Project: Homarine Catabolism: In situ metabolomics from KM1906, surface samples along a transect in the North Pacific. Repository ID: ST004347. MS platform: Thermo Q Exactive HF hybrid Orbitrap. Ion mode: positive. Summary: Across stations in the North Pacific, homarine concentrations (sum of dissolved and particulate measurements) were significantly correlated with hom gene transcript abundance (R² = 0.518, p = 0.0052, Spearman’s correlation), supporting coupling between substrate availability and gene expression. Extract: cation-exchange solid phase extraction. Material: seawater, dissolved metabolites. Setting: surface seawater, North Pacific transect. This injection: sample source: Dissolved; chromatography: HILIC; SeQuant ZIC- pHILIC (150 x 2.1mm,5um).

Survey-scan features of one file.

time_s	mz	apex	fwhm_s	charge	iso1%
432	330.958	2.3e4	19	-	-
432	128.144	2.1e4	40	-	-
432	432.239	1.9e4	16	-	-
432	139.050	6.2e4	30	-	-
432	351.945	3.8e4	20	-	-
432	680.481	2.5e4	18	-	-
432	84.081	2.3e4	20	-	-
432	330.264	2.1e4	15	-	-
432	356.280	2.1e4	4	-	-
432	60.058	2.0e4	6	-	-
433	199.181	4.0e4	52	-	-
433	354.994	2.5e4	26	-	-
433	174.113	2.4e4	22	-	-
434	217.107	3.8e4	19	-	-
434	157.097	3.5e4	31	-	-
434	256.166	3.4e4	35	-	-
434	401.887	2.9e4	8	-	-
434	199.169	2.9e4	21	-	-
434	125.082	2.5e4	23	-	-
434	391.961	2.5e4	40	-	-
434	153.077	1.8e4	19	-	-
434	191.128	1.8e4	26	-	-
435	218.212	2.4e4	16	-	-
435	98.091	2.1e4	12	-	-
435	158.081	2.0e4	20	-	-
435	126.075	1.9e4	17	-	-
436	98.061	2.0e4	16	-	-
437	172.097	4.1e4	40	-	-
437	89.080	3.4e4	19	-	-
437	162.985	3.4e4	137	-	-
437	117.139	2.9e4	33	-	-
437	536.166	2.3e4	19	-	-
438	140.144	3.2e4	37	-	-
438	343.154	2.5e4	16	-	-
438	288.290	2.3e4	8	-	-
438	88.096	2.2e4	18	-	-
438	243.055	1.9e4	5	-	-
438	72.045	1.7e4	8	-	-
439	227.614	3.6e4	27	-	-
439	198.149	2.5e4	8	-	-
440	227.611	4.4e4	17	-	-
440	178.986	4.2e4	118	-	-
440	191.164	3.4e4	17	-	-
440	226.053	3.2e4	23	-	-
440	332.186	3.1e4	28	-	-
440	122.097	2.8e4	28	-	-
440	251.223	2.7e4	18	-	-
440	188.027	2.5e4	16	-	-
441	106.948	3.0e4	15	-	-
441	75.094	2.8e4	50	-	-
441	239.026	2.7e4	18	-	-
441	300.885	2.6e4	27	-	-
441	157.170	1.8e4	10	-	-
442	180.383	5.5e4	16	-	-
442	115.948	4.9e4	23	-	-
442	104.969	3.7e4	13	-	-
442	265.177	6.8e4	83	-	-
442	181.643	4.8e4	11	-	-
442	93.045	3.5e4	53	-	-
442	164.136	2.8e4	9	-	-
442	90.111	2.2e4	11	-	-
443	136.994	5.3e4	14	-	-
443	312.041	5.0e4	57	-	-
443	175.072	4.3e4	18	-	-
443	163.001	3.9e4	17	-	-
443	150.965	3.6e4	22	-	-
443	208.935	3.2e4	24	-	-
443	69.045	2.7e4	6	-	-
443	145.995	2.3e4	16	-	-
444	206.140	5.7e4	47	-	-
444	136.097	4.6e4	22	-	-
444	322.910	3.0e4	8	-	-
444	144.077	2.3e4	6	-	-
445	329.280	5.0e4	99	-	-
445	215.088	3.4e4	5	-	-
446	103.087	5.0e4	61	-	-
446	90.917	3.6e4	17	-	-
446	318.028	2.9e4	41	-	-
446	149.060	2.9e4	25	-	-
446	213.094	2.7e4	25	-	-
446	469.939	2.5e4	9	-	-
446	103.956	2.4e4	42	-	-
446	84.057	2.1e4	11	-	-
447	157.097	3.5e4	27	-	-
447	193.095	3.4e4	17	-	-
447	137.984	3.4e4	15	-	-
447	66.035	3.1e4	29	-	-
448	84.058	3.3e4	14	-	-
448	195.122	2.9e4	9	-	-
448	185.165	2.0e4	6	-	-
449	216.095	3.9e4	62	-	-
449	285.201	3.6e4	19	-	-
449	145.986	3.4e4	48	-	-
449	436.343	2.7e4	12	-	-
449	289.249	2.0e4	76	-	-
450	176.140	6.5e4	25	-	-
450	118.419	3.5e4	7	-	-
451	171.138	4.1e4	22	-	-
451	77.039	2.5e4	12	-	-
452	117.755	4.1e4	17	-	-
452	126.066	3.3e4	40	-	-
452	286.117	2.7e4	30	-	-
452	158.081	2.6e4	58	-	-
453	141.066	4.5e4	20	-	-
453	98.985	3.9e4	6	-	-
453	225.135	2.6e4	39	-	-
453	108.081	2.5e4	14	-	-
453	243.055	2.0e4	42	-	-
453	115.076	1.5e4	10	-	-
453	126.105	7.5e4	10	-	-
453	109.102	3.1e4	30	-	-
453	362.024	2.4e4	12	-	-
454	212.033	5.4e4	75	-	-
454	114.043	2.7e4	19	-	-
454	251.223	2.6e4	16	-	-
454	168.158	2.2e4	43	-	-
454	332.186	2.1e4	46	-	-
454	107.061	1.6e4	7	-	-
455	60.058	3.7e4	95	-	-
455	166.975	3.3e4	14	-	-
455	392.288	3.3e4	54	-	-
455	164.136	3.1e4	13	-	-
455	182.081	3.0e4	18	-	-
455	100.051	2.8e4	12	-	-
455	420.332	2.7e4	43	-	-
455	116.053	2.1e4	52	-	-
455	340.349	2.1e4	26	-	-
455	246.243	1.7e4	22	-	-
456	234.918	6.8e4	77	-	-
456	156.991	4.5e4	123	-	-
456	354.994	2.5e4	15	-	-
456	128.107	2.5e4	9	-	-
457	193.002	3.1e4	89	-	-
457	106.053	3.1e4	9	-	-
457	259.997	2.4e4	17	-	-
457	536.166	2.2e4	50	-	-
457	141.984	2.0e4	44	-	-
457	184.889	1.7e4	9	-	-
458	116.127	3.3e4	20	-	-
458	369.135	2.8e4	38	-	-
458	140.143	2.2e4	7	-	-
458	128.144	1.9e4	92	-	-
458	122.007	1.6e4	13	-	-
459	211.108	2.9e4	60	-	-
459	151.097	1.8e4	15	-	-
459	334.311	1.7e4	9	-	-
460	378.863	3.0e4	53	-	-
460	520.356	2.3e4	16	-	-
460	186.197	2.2e4	28	-	-
460	357.099	2.2e4	44	-	-
460	422.870	1.9e4	54	-	-
460	224.111	1.9e4	19	-	-
460	230.175	1.9e4	11	-	-
460	147.984	1.8e4	55	-	-
460	278.203	1.6e4	8	-	-
461	436.343	3.0e4	21	-	-
461	218.970	1.6e4	16	-	-
461	222.950	1.5e4	33	-	-
462	109.077	2.1e4	91	-	-
462	158.986	1.8e4	15	-	-
463	166.108	3.2e4	18	-	-
463	68.050	2.7e4	14	-	-
463	154.050	1.6e4	11	-	-
463	294.972	1.5e4	9	-	-
464	145.170	1.6e4	9	-	-
464	114.067	1.6e4	25	-	-
465	98.024	5.0e4	22	-	-
465	75.094	2.8e4	80	-	-
465	84.081	1.9e4	23	-	-
466	156.150	2.6e4	68	-	-
466	193.134	2.4e4	101	-	-
466	226.211	1.8e4	39	-	-
466	552.872	1.6e4	5	-	-
466	416.848	1.5e4	5	-	-
467	130.050	5.4e4	37	-	-
467	93.138	4.3e4	23	-	-
467	186.149	1.6e4	8	-	-
467	242.125	3.8e4	22	-	-
467	445.165	2.8e4	45	-	-
467	169.072	2.1e4	20	-	-
467	314.147	2.1e4	15	-	-
467	142.061	2.0e4	19	-	-
467	117.066	1.5e4	7	-	-
468	116.035	6.2e4	21	-	-
468	98.061	1.8e4	7	-	-
468	295.058	1.7e4	18	-	-
469	73.077	4.8e4	76	-	-
469	152.128	1.6e4	10	-	-
470	128.071	6.8e4	8	-	-
470	131.084	2.7e4	18	-	-
470	198.185	2.3e4	13	-	-
470	262.144	1.7e4	36	-	-
470	198.128	1.5e4	88	-	-
471	395.920	1.6e4	4	-	-
471	415.212	1.5e4	8	-	-
472	138.137	5.6e4	23	-	-
472	141.034	3.6e4	22	-	-
472	129.077	1.7e4	22	-	-
473	137.046	1.6e4	12	-	-
474	231.134	2.6e4	20	-	-
